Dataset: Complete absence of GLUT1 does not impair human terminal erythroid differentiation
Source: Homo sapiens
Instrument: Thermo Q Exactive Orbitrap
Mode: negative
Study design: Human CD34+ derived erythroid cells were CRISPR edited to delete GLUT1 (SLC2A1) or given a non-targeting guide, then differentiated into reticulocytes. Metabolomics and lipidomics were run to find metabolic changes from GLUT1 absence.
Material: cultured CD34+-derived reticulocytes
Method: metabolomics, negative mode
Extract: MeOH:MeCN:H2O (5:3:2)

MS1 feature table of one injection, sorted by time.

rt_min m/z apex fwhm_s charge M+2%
0.06 134.9717 1.0e4 5 - -
0.06 80.9152 6.8e3 4 - -
0.06 167.0366 5.7e3 8 - -
0.06 144.0442 3.7e3 14 - -
0.06 731.1769 1.6e3 7 - -
0.06 115.0498 1.5e3 7 - -
0.06 209.8490 1.3e3 13 - -
0.06 247.9375 1.2e3 4 - -
0.07 78.9173 7.4e3 6 - -
0.07 158.8918 5.8e3 3 - -
0.07 250.1446 1.6e3 10 - -
0.07 272.9005 1.3e3 6 - -
0.07 789.1435 1.2e3 4 - -
0.08 99.0071 2.1e3 4 - -
0.08 463.1133 1.8e3 14 - -
0.08 893.1568 1.5e3 3 - -
0.08 314.8854 1.3e3 2 - -
0.09 298.0469 1.6e3 4 - -
0.09 150.0079 1.3e3 4 - -
0.10 145.0313 2.2e3 13 - -
0.11 278.8279 1.3e3 7 - -
0.12 656.1597 2.3e3 4 - -
0.12 99.0071 1.9e3 7 - -
0.12 127.0750 1.7e3 17 - -
0.12 184.9150 1.7e3 20 - -
0.12 131.0156 1.5e3 6 - -
0.12 186.9285 1.5e3 3 - -
0.12 200.8884 1.4e3 15 - -
0.12 140.9846 1.4e3 10 - -
0.12 83.0486 1.3e3 6 - -
0.12 179.8592 1.3e3 11 - -
0.12 187.0132 1.1e3 9 - -
0.13 817.1571 1.7e3 6 - -
0.13 108.0201 1.2e3 6 - -
0.13 188.0096 1.1e3 4 - -
0.13 158.8919 8.3e3 8 - -
0.13 118.9254 6.4e3 7 - -
0.13 122.0233 5.0e3 29 - -
0.13 118.0284 4.0e3 27 - -
0.13 113.0593 1.8e3 8 - -
0.13 346.0556 1.7e3 4 - -
0.13 210.8480 1.6e3 3 - -
0.13 155.0450 1.6e3 2 - -
0.13 158.0811 1.4e3 7 - -
0.13 144.1098 1.3e3 5 - -
0.13 668.1414 1.2e3 2 - -
0.13 153.0909 1.1e3 4 - -
0.14 162.9668 8.2e3 19 - -
0.14 150.8883 7.5e3 7 - -
0.14 103.0385 4.1e3 8 - -
0.14 90.0082 1.6e3 13 - -
0.14 125.0957 1.4e3 5 - -
0.14 90.9319 1.2e3 4 - -
0.15 139.0021 1.5e3 6 - -
0.15 167.0702 1.4e3 10 - -
0.16 362.8912 1.3e3 5 - -
0.17 134.9717 7.1e3 5 - -
0.17 144.9222 1.6e3 5 - -
0.18 248.9391 1.9e3 4 - -
0.18 91.0271 1.6e3 15 - -
0.19 159.1014 3.8e3 11 - -
0.19 138.9862 1.8e3 18 - -
0.19 328.9009 1.7e3 4 - -
0.19 805.1034 1.4e3 5 - -
0.19 895.1533 1.4e3 6 - -
0.19 154.9461 5.3e3 20 - -
0.19 163.0389 2.6e3 7 - -
0.19 187.1330 2.0e3 13 - -
0.19 175.8875 1.6e3 11 - -
0.19 201.0761 1.2e3 9 - -
0.19 134.9591 1.2e3 6 - -
0.21 893.1558 1.6e3 10 - -
0.21 186.0632 1.3e3 7 - -
0.22 152.8854 3.4e3 5 - -
0.22 224.9333 1.8e3 19 - -
0.22 266.9413 1.6e3 10 - -
0.22 167.0190 1.4e3 20 - -
0.22 156.9421 1.3e3 4 - -
0.22 269.2485 1.1e3 5 - -
0.22 164.9626 1.1e3 8 - -
0.23 88.0024 1.3e3 13 - -
0.24 118.9254 6.5e3 7 - -
0.24 158.8919 6.4e3 6 - -
0.24 172.8886 1.6e3 3 - -
0.24 115.0498 1.5e3 8 - -
0.24 196.9092 1.3e3 5 - -
0.24 188.0095 1.3e3 4 - -
0.24 96.9205 1.2e3 4 - -
0.24 326.9087 1.2e3 9 - -
0.24 144.0734 1.2e3 7 - -
0.25 99.0072 2.6e3 8 - -
0.25 115.0021 1.6e3 9 - -
0.25 190.8874 1.2e3 8 - -
0.26 731.1765 1.9e3 18 - -
0.26 126.0546 1.4e3 5 - -
0.27 300.9528 1.5e3 10 - -
0.27 159.9781 1.4e3 15 - -
0.27 109.0280 1.2e3 4 - -
0.27 210.9171 1.2e3 8 - -
0.27 416.8991 1.1e3 5 - -
0.28 134.9717 8.2e3 8 - -
0.28 505.9878 1.6e3 6 - -
0.28 206.9492 1.3e3 5 - -
0.28 254.9606 1.2e3 10 - -
0.29 118.9252 5.1e3 2 - -
0.29 143.0336 1.3e3 4 - -
0.30 168.9719 1.6e3 18 - -
0.30 241.1804 1.5e3 10 - -
0.30 196.8940 1.2e3 7 - -
0.30 155.0450 1.2e3 8 - -
0.30 118.8983 4.8e3 17 - -
0.30 132.9220 3.3e3 20 - -
0.30 191.1067 1.5e3 7 - -
0.30 189.0296 1.3e3 14 - -
0.31 270.8597 1.7e3 12 - -
0.31 90.9319 1.7e3 9 - -
0.31 181.0706 1.6e3 9 - -
0.31 166.9826 1.4e3 3 - -
0.31 505.0521 1.3e3 10 - -
0.32 118.9253 6.6e3 6 - -
0.32 198.9648 1.9e3 4 - -
0.32 114.0546 1.6e3 14 - -
0.32 281.2484 1.3e3 7 - -
0.33 164.9627 1.1e3 6 - -
0.34 140.9845 1.8e3 6 - -
0.34 198.8652 1.3e3 9 - -
0.34 99.0436 1.2e3 11 - -
0.35 87.0184 2.8e3 11 - -
0.35 88.0024 1.4e3 11 - -
0.36 163.0389 2.0e3 8 - -
0.36 172.8886 1.6e3 11 - -
0.36 216.0542 1.6e3 12 - -
0.36 234.9755 1.3e3 5 - -
0.36 174.9458 1.2e3 7 - -
0.36 196.9883 1.1e3 8 - -
0.36 114.9326 1.7e4 10 - -
0.36 111.0437 1.5e3 7 - -
0.36 328.9009 1.3e3 5 - -
0.36 100.9642 1.3e3 7 - -
0.36 228.2044 1.2e3 6 - -
0.36 97.0279 1.2e3 14 - -
0.37 248.8946 1.4e3 9 - -
0.37 266.9413 1.4e3 8 - -
0.37 170.0447 1.1e3 3 - -
0.38 150.0548 1.5e3 4 - -
0.38 230.0453 1.4e3 17 - -
0.38 198.9308 1.4e3 15 - -
0.38 200.8884 1.2e3 6 - -
0.39 118.9648 2.4e3 14 - -
0.39 304.9639 2.0e3 9 - -
0.39 142.9480 1.6e3 6 - -
0.39 108.0439 1.5e3 12 - -
0.39 244.9849 1.3e3 6 - -
0.39 657.1579 1.3e3 5 - -
0.39 893.1537 1.2e3 4 - -
0.39 127.1114 1.2e3 6 - -
0.40 159.9379 1.9e3 8 - -
0.40 804.1064 1.8e3 7 - -
0.40 194.9390 1.3e3 9 - -
0.40 108.0197 1.3e3 4 - -
0.40 139.0021 1.2e3 6 - -
0.40 96.9867 1.2e3 6 - -
0.40 116.9581 1.2e3 9 - -
0.40 134.0233 1.1e3 7 - -
0.41 130.9822 6.5e3 21 - -
0.41 581.1398 2.0e3 11 1 -
0.41 157.0494 1.6e3 15 - -
0.41 113.0593 1.5e3 14 - -
0.41 176.8578 1.2e3 10 - -
0.42 150.8883 9.5e3 13 - -
0.42 152.9769 5.1e3 7 - -
0.42 445.0845 1.7e3 23 - -
0.42 199.0967 1.6e3 6 - -
0.42 129.0029 1.5e3 5 - -
0.42 134.9717 7.7e3 9 - -
0.42 68.0125 6.4e3 16 - -
0.42 137.8905 6.2e3 29 - -
0.42 82.0394 2.6e3 17 - -
0.42 128.9581 1.9e3 7 - -
0.42 140.9844 1.7e3 3 - -
0.42 166.9826 1.6e3 4 - -
0.42 178.8578 1.5e3 5 - -
0.42 288.8876 1.3e3 4 - -
0.42 227.1647 1.3e3 5 - -
0.42 194.9807 1.3e3 7 - -
0.43 132.9803 2.5e3 12 - -
0.43 90.0082 1.9e3 5 - -
0.44 387.0971 1.5e3 8 - -
0.44 158.0811 1.3e3 9 - -
0.44 135.0491 1.2e3 4 - -
0.44 352.9453 1.2e3 4 - -
0.44 125.0594 1.1e3 6 - -
0.45 158.9773 1.1e4 26 - -
0.45 102.9552 8.7e3 3 - -
0.45 162.9668 7.7e3 4 - -
0.45 188.9707 7.3e3 23 - -
0.45 202.9865 4.2e3 31 - -
0.45 127.0750 2.3e3 7 - -
0.45 181.0707 1.6e3 2 - -
0.45 217.0022 1.5e3 12 - -
0.45 144.1097 1.2e3 9 - -
0.46 174.9551 6.8e3 27 - -
0.46 143.0335 1.4e3 4 - -
0.46 298.0465 1.3e3 6 - -
0.47 139.9092 1.2e3 8 - -
0.47 196.9090 1.2e3 4 - -
0.47 317.8896 1.1e3 3 - -
0.48 118.9254 5.6e3 4 - -
0.48 159.9780 1.6e3 8 - -
0.48 153.0908 1.4e3 6 - -
0.48 176.8866 1.4e3 13 - -
0.48 163.0025 1.2e3 8 - -
0.48 730.1784 2.1e3 13 - -
0.48 656.1598 1.3e3 18 - -
0.49 685.0957 3.8e4 2 - -
0.49 386.0078 2.0e4 2 - -
0.49 441.9691 1.5e4 2 - -
0.49 190.0136 3.9e3 6 - -
0.49 126.9035 2.3e3 4 - -
0.49 250.1445 1.5e3 10 - -
0.49 668.1413 1.2e3 3 - -
0.50 358.0179 1.5e4 2 - -
0.50 417.9927 1.4e4 2 - -
0.50 216.8530 1.4e4 3 - -
0.50 629.9851 1.2e4 2 - -
0.50 308.9156 1.1e4 2 - -
0.50 151.0388 6.0e3 30 - -
0.50 100.0024 4.5e3 4 - -
0.50 217.8532 3.7e3 2 - -
0.50 177.9847 3.2e3 4 - -
0.50 127.0135 2.3e3 15 - -
0.51 159.5262 5.7e4 4 2 -
0.51 284.0408 4.9e4 3 1 -
0.51 641.1315 3.9e4 2 - -
0.51 326.0600 2.0e4 3 - -
0.51 849.0388 1.7e4 3 - -
0.51 647.1302 1.4e4 2 - -
0.51 438.0819 1.4e4 3 - -
0.51 601.0090 1.4e4 3 - -
0.51 592.0194 1.2e4 2 - -
0.51 682.0402 1.1e4 2 - -
0.51 625.1476 9.4e3 2 - -
0.51 444.0691 9.1e3 2 - -
0.51 311.0497 9.0e3 2 - -
0.51 324.9182 6.8e3 4 - -
0.51 185.0808 4.7e3 5 - -
0.51 447.1365 4.6e3 2 - -
0.51 159.1014 4.3e3 14 - -
0.51 154.0496 3.6e3 3 - -
0.51 155.0450 3.5e3 3 - -
0.52 172.0603 4.3e4 3 - -
0.52 226.9955 3.2e4 6 - -
0.52 660.0581 2.7e4 2 1 -
0.52 488.0441 2.4e4 4 - -
0.52 128.5258 2.3e4 4 - -
0.52 346.8664 2.2e4 2 - -
0.52 360.9708 1.8e4 6 - -
0.52 184.9536 1.4e4 3 - -
0.52 266.9001 1.3e4 2 - -
0.52 113.0229 1.3e4 5 - -
0.52 175.0236 1.2e4 3 - -
0.52 210.5393 1.1e4 3 - -
0.52 137.5311 9.6e3 2 - -
0.52 596.0855 8.5e3 2 - -
0.52 396.9936 7.7e3 4 - -
0.52 376.0992 6.1e3 3 - -
0.52 568.0089 4.8e3 2 - -
0.52 587.9784 4.7e3 3 - -
0.52 302.9074 4.5e3 3 - -
0.52 296.9990 4.4e3 3 - -
0.52 198.0397 4.1e3 3 - -
0.52 322.0031 3.5e3 3 - -
0.52 520.0743 2.9e3 2 - -
0.52 124.0389 2.8e3 5 - -
0.53 246.9408 4.6e4 5 - -
0.53 402.0452 4.1e4 3 - -
0.53 482.9607 3.7e4 5 - -
0.53 771.9474 3.6e4 3 1 -
0.53 620.0196 2.7e4 4 1 -
0.53 290.9670 2.6e4 5 - -
0.53 380.0150 1.8e4 5 - -
0.53 552.8929 1.7e4 3 - -
0.53 604.9471 1.6e4 3 - -
0.53 387.0346 1.6e4 3 1 -
0.53 827.0575 1.4e4 3 - -
0.53 570.0369 1.3e4 2 - -
0.53 638.1265 1.3e4 2 - -
0.53 440.0104 1.2e4 3 - -
0.53 136.9630 1.1e4 5 - -
0.53 540.9768 1.0e4 3 - -
0.53 573.9629 9.8e3 2 - -
0.53 490.0720 8.5e3 2 - -
0.53 514.0378 8.4e3 3 - -
0.53 323.0282 8.2e3 3 - -
0.53 563.9027 7.6e3 2 - -
0.53 390.1145 7.1e3 3 - -
0.53 831.0058 6.9e3 2 - -
0.53 319.0973 6.6e3 2 - -
0.53 626.9293 5.0e3 2 - -
0.53 213.0008 4.7e3 2 - -
0.53 424.0095 4.5e3 2 - -
0.53 315.0750 4.3e3 12 - -
0.53 100.9320 4.1e3 3 - -
0.53 475.0599 3.4e3 2 - -
0.53 399.0457 5.0e4 4 - -
0.53 117.0177 4.8e4 2 - -
0.53 608.0790 4.4e4 4 - -
0.53 450.9445 4.2e4 3 - -
0.53 284.9105 4.1e4 3 - -
0.53 388.9439 3.8e4 5 - -
0.53 580.0914 3.3e4 3 - -
0.53 628.0559 2.0e4 2 - -
0.53 561.9077 2.0e4 2 - -
0.53 582.1080 1.9e4 2 - -
0.53 280.4501 1.9e4 3 - -
0.53 633.1265 1.9e4 3 - -
0.53 372.9842 1.8e4 2 - -
0.53 877.1029 1.6e4 2 - -
0.53 583.0164 1.6e4 2 - -
0.53 872.0328 1.5e4 2 - -
0.53 536.0682 1.4e4 4 - -
0.53 594.0043 1.3e4 3 - -
0.53 691.9807 1.3e4 2 - -
0.53 206.9667 1.2e4 3 - -
0.53 196.8844 1.0e4 2 - -
0.53 384.9007 1.0e4 2 - -
0.53 793.9293 9.1e3 2 - -
0.53 554.9916 8.6e3 2 - -
0.53 563.0677 8.3e3 3 - -
0.53 610.1025 6.9e3 2 - -
0.53 376.0430 6.7e3 3 - -
0.53 248.9343 6.7e3 3 - -
0.53 334.0890 6.7e3 2 - -
0.53 432.9335 6.3e3 2 - -
0.53 845.9847 5.8e3 2 - -
0.53 263.4749 5.1e3 3 - -
0.53 306.9604 4.9e3 2 - -
0.53 520.0542 4.3e3 2 - -
0.53 296.4984 3.9e3 3 - -
0.54 87.0070 4.8e4 3 - -
0.54 237.0908 4.5e4 3 - -
0.54 524.9809 2.8e4 3 - -
0.54 158.0239 2.8e4 4 - -
0.54 194.9264 2.8e4 2 - -
0.54 526.9974 1.1e4 2 - -
0.54 615.0128 7.8e3 2 - -
0.54 377.0126 7.7e3 3 - -
0.54 386.9996 7.5e3 3 - -
0.54 494.0467 7.0e3 2 - -
0.54 219.0110 6.1e3 3 - -
0.54 766.0175 5.3e3 2 - -
0.54 710.1164 4.3e3 2 - -
0.54 824.0528 4.2e3 2 - -
0.55 71.0121 2.5e4 3 - -
0.55 359.0049 1.9e4 3 - -
0.55 344.9172 7.7e3 3 - -
0.55 352.9678 6.3e3 2 - -
0.55 138.9692 3.9e3 2 - -
0.55 492.0754 6.3e3 2 - -
0.55 79.9556 6.2e3 2 - -
0.56 356.9894 4.5e4 3 - -
0.56 625.9477 3.6e4 3 - -
0.56 236.0228 3.6e4 4 - -
0.56 247.0566 3.3e4 4 - -
0.56 384.9106 3.2e4 3 - -
0.56 149.0080 3.1e4 6 - -
0.56 436.9655 3.0e4 3 - -
0.56 214.9682 2.7e4 4 - -
0.56 167.9772 2.6e4 5 - -
0.56 168.9803 2.4e4 4 - -
0.56 408.1078 2.1e4 5 - -
0.56 445.0154 2.0e4 4 - -
0.56 230.9632 1.5e4 4 - -
0.56 519.0510 1.2e4 3 - -
0.56 175.9318 9.0e3 3 - -
0.56 348.1043 8.9e3 2 - -
0.57 603.9652 4.3e4 2 - -
0.57 234.0613 4.3e4 3 - -
0.57 98.9542 3.5e4 3 - -
0.57 210.0276 3.0e4 4 - -
0.57 521.9823 2.1e4 5 - -
0.57 840.0432 2.1e4 2 - -
0.57 112.9356 1.9e4 3 - -
0.57 188.0555 1.7e4 2 - -
0.57 431.0359 1.7e4 3 - -
0.57 709.1173 1.6e4 4 - -
0.57 205.0344 1.6e4 2 - -
0.57 588.0741 1.6e4 2 - -
0.57 597.8848 1.5e4 3 - -
0.57 152.9849 1.5e4 2 - -
0.57 186.9889 1.4e4 4 - -
0.57 163.0236 1.3e4 2 - -
0.57 276.0834 4.4e4 3 - -
0.57 318.0939 4.0e4 5 - -
0.57 103.0385 3.8e4 3 - -
0.57 282.9621 3.4e4 3 - -
0.57 290.0988 3.2e4 1 - -
0.57 219.0615 3.1e4 2 - -
0.57 72.9914 3.0e4 3 - -
0.57 229.0459 2.4e4 4 - -
